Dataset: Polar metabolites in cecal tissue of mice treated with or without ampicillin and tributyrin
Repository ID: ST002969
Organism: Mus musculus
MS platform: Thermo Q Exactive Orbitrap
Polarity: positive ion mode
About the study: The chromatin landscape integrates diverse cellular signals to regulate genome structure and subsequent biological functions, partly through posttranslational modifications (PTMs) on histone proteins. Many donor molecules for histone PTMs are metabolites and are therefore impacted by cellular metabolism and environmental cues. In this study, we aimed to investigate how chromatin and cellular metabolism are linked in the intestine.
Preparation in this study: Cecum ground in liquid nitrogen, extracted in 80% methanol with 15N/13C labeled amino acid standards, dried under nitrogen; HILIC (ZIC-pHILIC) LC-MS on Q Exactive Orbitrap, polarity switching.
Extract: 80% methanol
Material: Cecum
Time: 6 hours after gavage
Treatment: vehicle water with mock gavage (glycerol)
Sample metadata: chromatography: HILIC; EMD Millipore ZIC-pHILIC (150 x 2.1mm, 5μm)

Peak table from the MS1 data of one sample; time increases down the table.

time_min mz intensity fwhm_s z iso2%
2.52 254.160 2.2e5 14 - -
2.52 253.143 2.1e5 20 - -
2.52 229.191 2.0e5 11 - -
2.52 335.221 1.5e5 30 - -
2.52 264.181 1.4e5 14 - -
2.52 117.091 1.4e5 18 - -
2.52 367.284 1.2e5 21 - -
2.52 225.148 1.2e5 34 - -
2.52 122.096 1.2e5 13 - -
2.52 204.123 1.1e5 11 - -
2.52 237.133 1.1e5 13 - -
2.52 268.175 1.0e5 14 - -
2.52 275.200 1.0e5 14 - -
2.52 243.123 9.6e4 18 - -
2.52 223.154 9.3e4 18 - -
2.52 179.091 8.7e4 11 - -
2.52 281.174 8.4e4 30 - -
2.52 59.049 8.2e4 27 - -
2.52 223.133 7.9e4 29 - -
2.52 210.112 7.6e4 13 - -
2.52 249.148 7.3e4 25 - -
2.52 305.247 7.3e4 37 - -
2.52 321.206 6.8e4 21 - -
2.52 334.186 6.5e4 29 - -
2.52 267.180 6.4e4 14 - -
2.53 575.503 7.4e5 16 1 -
2.53 601.519 5.0e5 14 - -
2.53 859.532 3.9e5 14 - -
2.53 446.259 3.5e5 9 - -
2.53 471.346 3.2e5 27 - -
2.53 623.503 3.0e5 11 - -
2.53 677.457 2.8e5 11 - -
2.53 655.334 2.7e5 14 - -
2.53 846.549 2.7e5 20 1 -
2.53 651.535 2.7e5 16 - -
2.53 662.438 2.6e5 18 - -
2.53 720.582 2.5e5 9 - -
2.53 680.480 2.4e5 11 - -
2.53 862.546 2.1e5 14 - -
2.55 259.202 5.9e5 11 1 -
2.55 216.196 5.3e5 11 1 -
2.55 165.112 3.4e5 11 - -
2.55 135.101 3.4e5 13 - -
2.55 155.107 2.6e5 29 - -
2.55 315.253 2.4e5 14 1 -
2.55 255.159 2.2e5 27 - -
2.55 272.186 1.9e5 11 - -
2.55 358.207 1.8e5 13 - -
2.55 198.128 1.8e5 13 - -
2.55 210.170 1.4e5 11 - -
2.55 304.175 1.4e5 14 - -
2.55 239.164 1.2e5 23 - -
2.55 89.059 1.1e5 20 - -
2.55 317.211 1.1e5 20 - -
2.55 402.233 1.1e5 13 - -
2.55 290.142 1.1e5 9 - -
2.55 131.070 9.8e4 14 - -
2.55 187.096 9.8e4 18 - -
2.55 357.264 7.2e4 25 - -
2.55 221.154 7.1e4 32 - -
2.55 224.164 7.0e4 16 - -
2.55 221.175 6.9e4 9 - -
2.55 142.123 6.8e4 23 - -
2.55 99.055 6.3e4 23 - -
2.56 664.454 4.4e5 18 - -
2.56 852.560 4.2e5 11 - -
2.56 674.438 3.2e5 16 - -
2.56 489.357 3.1e5 21 - -
2.56 841.577 3.0e5 13 - -
2.56 455.351 2.8e5 16 - -
2.56 439.319 2.8e5 16 - -
2.56 594.412 2.2e5 14 - -
2.56 462.304 2.0e5 13 - -
2.56 680.448 1.5e5 14 - -
2.56 638.309 1.3e5 13 - -
2.58 210.134 1.9e5 11 - -
2.58 194.085 1.4e5 13 - -
2.58 140.118 1.2e5 9 - -
2.58 241.143 1.2e5 27 - -
2.58 257.175 1.1e5 13 - -
2.58 203.139 1.1e5 11 - -
2.58 276.181 9.3e4 16 - -
2.58 252.144 9.0e4 14 - -
2.58 319.227 8.9e4 41 - -
2.58 267.195 8.2e4 27 - -
2.58 182.139 7.7e4 7 - -
2.58 356.279 7.6e4 16 - -
2.58 234.170 7.5e4 9 - -
2.58 182.058 7.5e4 7 - -
2.58 297.155 7.1e4 9 - -
2.58 165.031 6.9e4 7 - -
2.58 261.133 6.5e4 11 - -
2.58 249.185 6.3e4 21 - -
2.59 676.454 4.9e5 18 - -
2.59 835.534 3.5e5 14 - -
2.59 590.382 3.3e5 20 - -
2.59 809.651 3.2e5 20 - -
2.59 592.396 3.0e5 18 - -
2.59 664.418 2.4e5 13 - -
2.59 453.336 2.3e5 14 - -
2.59 646.407 2.1e5 14 - -
2.59 702.470 1.6e5 9 - -
2.59 505.315 1.5e5 7 - -
2.59 474.329 1.2e5 7 - -
2.61 314.181 3.8e5 11 - -
2.61 309.206 3.1e5 18 1 -
2.61 371.227 1.7e5 11 - -
2.61 337.237 1.6e5 34 - -
2.61 330.212 1.3e5 21 - -
2.61 144.982 9.3e4 13 - -
2.61 259.154 9.3e4 14 - -
2.61 369.384 8.5e4 11 - -
2.61 341.269 8.3e4 34 - -
2.61 85.065 8.2e4 46 - -
2.61 190.144 7.9e4 9 - -
2.62 485.326 2.2e5 14 - -
2.62 602.521 2.1e5 14 - -
2.62 850.593 1.6e5 7 - -
2.62 558.347 1.5e5 9 - -
2.64 327.201 7.1e5 13 1 -
2.64 274.274 3.9e5 16 - -
2.64 257.222 1.6e5 11 - -
2.64 291.195 1.6e5 16 - -
2.64 269.211 1.5e5 13 - -
2.64 253.165 1.3e5 13 - -
2.64 276.196 7.4e4 21 - -
2.64 385.379 6.6e4 13 - -
2.64 101.071 6.4e4 25 - -
2.65 636.423 6.1e5 18 1 -
2.65 813.680 5.4e5 23 1 -
2.65 757.619 3.8e5 18 - -
2.65 603.534 3.4e5 18 - -
2.65 733.610 2.6e5 14 - -
2.65 455.315 2.4e5 29 - -
2.65 548.325 2.2e5 14 - -
2.65 742.635 2.0e5 13 - -
2.65 463.306 1.9e5 7 - -
2.65 606.372 1.9e5 14 - -
2.65 636.386 1.7e5 11 - -
2.65 506.420 1.6e5 13 - -
2.65 855.577 1.6e5 12 - -
2.65 471.310 1.6e5 18 - -
2.65 843.659 1.5e5 13 - -
2.65 443.315 1.4e5 16 - -
2.65 716.610 1.4e5 14 - -
2.65 675.441 1.3e5 7 - -
2.65 604.402 1.2e5 7 - -
2.67 158.118 1.7e5 16 - -
2.67 286.186 1.3e5 11 - -
2.68 789.547 4.0e5 20 - -
2.68 473.362 3.3e5 20 - -
2.68 648.423 2.8e5 14 - -
2.70 235.118 4.8e5 11 - -
2.70 321.170 4.5e5 12 1 -
2.70 219.113 3.4e5 11 1 -
2.70 305.211 2.2e5 11 1 -
2.70 209.138 2.1e5 11 - -
2.70 202.086 8.5e4 9 - -
2.70 212.164 7.1e4 9 - -
2.71 717.590 3.5e5 16 - -
2.71 502.389 3.2e5 11 1 -
2.71 504.404 2.7e5 11 1 -
2.71 468.404 2.1e5 11 - -
2.71 506.316 2.0e5 11 - -
2.71 638.464 1.8e5 7 - -
2.71 508.436 1.8e5 12 - -
2.71 491.373 1.7e5 18 - -
2.71 660.423 1.5e5 14 - -
2.71 632.388 1.2e5 11 - -
2.73 253.128 5.2e5 11 1 -
2.73 290.269 5.0e5 14 - -
2.73 185.128 4.4e5 16 1 -
2.73 319.190 3.8e5 11 1 -
2.73 258.279 3.6e5 11 1 -
2.73 186.112 3.1e5 11 - -
2.73 313.237 2.8e5 14 1 -
2.73 276.138 2.3e5 9 - -
2.73 253.154 2.1e5 25 - -
2.73 199.108 2.0e5 7 - -
2.73 74.060 1.8e5 14 - -
2.73 167.107 1.8e5 32 - -
2.73 97.065 1.4e5 7 - -
2.73 237.148 1.4e5 29 - -
2.73 339.253 1.3e5 39 - -
2.73 243.159 1.1e5 23 - -
2.73 175.096 1.1e5 11 - -
2.73 317.268 1.0e5 12 - -
2.73 321.242 9.2e4 48 - -
2.73 326.197 9.1e4 9 - -
2.73 180.069 8.2e4 7 - -
2.73 287.222 8.1e4 9 - -
2.73 337.201 7.6e4 27 - -
2.73 355.248 7.5e4 28 - -
2.73 188.164 6.4e4 7 - -
2.74 462.290 3.2e5 9 - -
2.74 466.389 2.9e5 11 - -
2.74 620.392 2.5e5 18 - -
2.74 635.306 1.5e5 7 - -
2.74 634.408 1.2e5 7 - -
2.74 578.381 1.1e5 7 - -
2.76 88.076 6.1e5 29 - -
2.76 300.290 4.4e5 9 1 -
2.76 311.222 2.4e5 25 1 -
2.76 296.170 2.3e5 9 - -
2.76 246.243 2.0e5 9 - -
2.76 72.995 1.7e5 14 - -
2.76 225.133 1.6e5 9 - -
2.76 148.097 1.4e5 12 - -
2.76 74.096 1.4e5 27 - -
2.76 185.117 1.3e5 29 - -
2.76 148.076 1.2e5 9 - -
2.76 126.091 1.1e5 7 - -
2.76 143.082 1.0e5 25 - -
2.76 189.112 1.0e5 9 - -
2.76 304.158 1.0e5 16 - -
2.76 163.096 9.4e4 9 - -
2.76 158.081 8.7e4 7 - -
2.76 271.154 8.2e4 39 - -
2.76 242.160 7.8e4 9 - -
2.76 370.258 7.7e4 14 - -
2.76 325.274 7.5e4 14 - -
2.76 83.049 7.0e4 48 - -
2.76 156.102 7.0e4 67 - -
2.76 442.389 5.1e5 9 - -
2.76 440.373 5.0e5 9 - -
2.76 446.309 3.9e5 9 - -
2.76 580.360 3.7e5 9 - -
2.79 100.076 7.3e5 30 - -
2.79 204.105 4.2e5 7 - -
2.79 238.165 2.4e5 7 - -
2.79 191.091 2.3e5 7 - -
2.79 196.097 2.3e5 9 - -
2.79 226.128 2.3e5 7 - -
2.79 353.232 2.1e5 16 - -
2.79 139.112 1.9e5 34 - -
2.79 260.131 1.9e5 18 - -
2.79 418.265 1.6e5 7 - -
2.79 266.284 1.6e5 9 - -
2.79 174.149 1.4e5 7 - -
2.79 238.253 1.4e5 11 - -
2.79 264.269 1.3e5 11 - -
2.79 262.237 1.1e5 9 - -
2.79 209.102 9.8e4 7 - -
2.79 279.144 8.6e4 14 - -
2.79 386.216 8.1e4 7 - -
2.79 382.243 7.4e4 7 - -
2.79 578.417 7.2e5 7 - -
2.79 721.584 6.3e5 19 1 -
2.79 608.464 6.2e5 21 - -
2.79 464.283 3.0e5 7 - -
2.79 472.342 2.8e5 7 - -
2.82 173.128 5.0e5 7 - -
2.82 422.326 4.2e5 9 1 -
2.82 414.358 3.5e5 9 - -
2.82 72.994 3.0e5 12 - -
2.82 177.112 2.9e5 9 - -
2.82 122.027 2.2e5 12 - -
2.82 331.205 1.8e5 9 - -
2.82 374.238 1.8e5 9 - -
2.82 412.342 1.4e5 7 - -
2.82 293.161 1.3e5 7 - -
2.82 272.258 8.9e4 9 - -
2.82 500.305 4.9e5 7 - -
2.82 473.326 4.4e5 30 - -
2.82 538.423 4.1e5 11 - -
2.85 130.086 7.9e5 21 1 -
2.85 370.295 5.8e5 7 - -
2.85 396.311 4.5e5 7 1 -
2.85 200.145 3.5e5 7 - -
2.85 386.326 3.3e5 7 1 -
2.85 107.070 3.0e5 11 - -
2.85 106.065 2.8e5 7 - -
2.85 350.163 1.7e5 7 - -
2.85 368.279 1.4e5 9 - -
2.85 126.022 1.3e5 7 - -
2.85 199.149 1.3e5 5 - -
2.85 174.112 1.3e5 14 - -
2.85 371.326 1.2e5 7 - -
2.85 358.295 1.1e5 7 - -
2.85 85.028 1.1e5 14 - -
2.85 301.285 1.0e5 5 - -
2.85 85.027 9.6e4 7 - -
2.85 276.127 9.4e4 7 - -
2.85 245.186 7.8e4 9 - -
2.85 315.253 6.8e4 7 - -
2.85 504.308 7.8e5 9 - -
2.85 462.297 7.6e5 9 - -
2.85 538.350 7.1e5 9 - -
2.85 468.368 6.9e5 9 - -
2.85 552.330 6.8e5 7 - -
2.85 536.371 6.2e5 9 - -
2.85 621.303 5.1e5 7 - -
2.85 652.417 5.1e5 7 - -
2.85 505.313 4.9e5 7 - -
2.85 680.449 3.0e5 7 - -
2.85 449.327 2.8e5 7 - -
2.85 560.335 2.7e5 7 - -
2.88 274.201 7.1e5 7 1 -
2.88 424.306 6.4e5 9 1 -
2.88 244.191 6.3e5 11 1 -
2.88 198.052 5.2e5 54 - -
2.88 288.217 5.1e5 7 - -
2.88 355.263 4.7e5 9 1 -
2.88 344.279 4.1e5 7 1 -
2.88 330.264 3.9e5 9 - -
2.88 226.180 3.8e5 11 - -
2.88 303.228 3.1e5 7 - -
2.88 218.085 3.1e5 9 - -
2.88 343.295 2.6e5 7 - -
2.88 314.181 2.4e5 7 - -
2.88 316.248 2.4e5 7 - -
2.88 303.170 2.4e5 7 1 -
2.88 407.279 2.4e5 9 1 -
2.88 389.268 2.1e5 9 1 -
2.88 236.095 2.0e5 7 - -
2.88 346.259 1.9e5 14 - -
2.88 358.207 1.9e5 7 - -
2.88 235.108 1.8e5 9 - -
2.88 329.232 1.8e5 11 - -
2.88 416.337 1.8e5 7 - -
2.88 375.290 1.8e5 9 - -
2.88 362.254 1.8e5 9 - -
2.88 348.274 1.8e5 7 - -
2.88 299.149 1.7e5 9 - -
2.88 247.167 1.6e5 7 - -
2.88 342.264 1.5e5 7 - -
2.88 402.233 1.5e5 7 - -
2.88 208.154 1.5e5 7 - -
2.88 182.129 1.5e5 7 - -
2.88 371.258 1.4e5 9 - -
2.88 314.232 1.3e5 7 - -
2.88 180.102 1.3e5 11 - -
2.88 258.243 1.3e5 9 - -
2.88 353.247 1.2e5 5 - -
2.88 230.175 1.2e5 9 - -
2.88 333.263 1.2e5 7 - -
2.88 327.216 1.1e5 7 - -
2.88 216.159 9.3e4 11 - -
2.88 339.268 9.1e4 7 - -
2.88 298.347 8.8e4 7 - -
2.88 198.149 8.8e4 9 - -
2.88 349.258 8.7e4 7 - -
2.88 331.248 8.7e4 11 - -
2.88 305.186 7.8e4 9 - -
2.88 183.113 7.6e4 9 - -
2.88 252.144 7.0e4 11 - -
2.88 212.164 7.0e4 7 - -
2.88 344.243 6.7e4 9 - -
2.88 468.345 7.8e5 9 - -
2.88 589.301 7.6e5 9 1 -
2.88 556.342 7.6e5 7 - -
2.88 440.337 7.2e5 7 - -
2.88 817.578 7.0e5 5 - -
2.88 638.401 7.0e5 7 - -
2.88 452.277 6.9e5 7 - -
2.88 440.313 6.6e5 7 - -
2.88 554.324 6.6e5 9 - -
2.88 452.312 6.6e5 7 - -
2.88 515.315 6.3e5 5 - -
2.88 815.565 4.8e5 5 - -
2.88 598.366 4.7e5 9 - -
2.88 531.309 4.4e5 7 - -
2.88 490.353 4.1e5 14 - -
2.88 610.372 3.5e5 9 - -
2.88 553.294 2.8e5 7 - -
2.88 624.386 2.7e5 5 - -
2.88 566.453 2.5e5 9 - -
2.91 239.139 5.5e5 9 1 -
2.91 332.331 5.0e5 14 1 -
2.91 360.362 1.4e5 11 - -
2.91 245.138 1.3e5 9 - -
2.91 192.069 1.3e5 14 - -
2.91 124.087 1.0e5 43 - -
2.91 228.123 9.2e4 9 - -
2.91 206.139 8.6e4 11 - -
2.91 231.207 8.5e4 7 - -
2.91 229.155 7.3e4 11 - -
2.91 168.102 6.9e4 9 - -
2.91 692.342 7.9e5 7 - -
2.91 481.399 3.9e5 7 - -
2.91 833.588 3.0e5 49 - -
2.91 458.348 2.7e5 16 - -
2.91 813.547 2.6e5 11 - -
2.94 202.180 3.1e5 25 - -
2.94 258.170 8.1e4 11 - -
2.94 204.123 7.9e4 40 - -
2.94 397.415 7.6e4 11 - -
2.94 751.545 3.9e5 73 - -
2.94 769.556 3.1e5 45 - -
2.94 837.546 3.0e5 13 - -
2.94 718.573 2.8e5 38 - -
2.94 814.628 2.4e5 20 - -
2.94 546.399 2.4e5 25 - -
2.94 767.539 2.1e5 49 - -
2.94 812.668 2.1e5 11 - -
2.94 728.557 1.7e5 62 - -
2.94 561.324 1.4e5 9 - -
2.97 170.117 1.4e5 13 - -
2.97 310.147 1.2e5 11 - -
2.97 188.128 1.1e5 16 - -
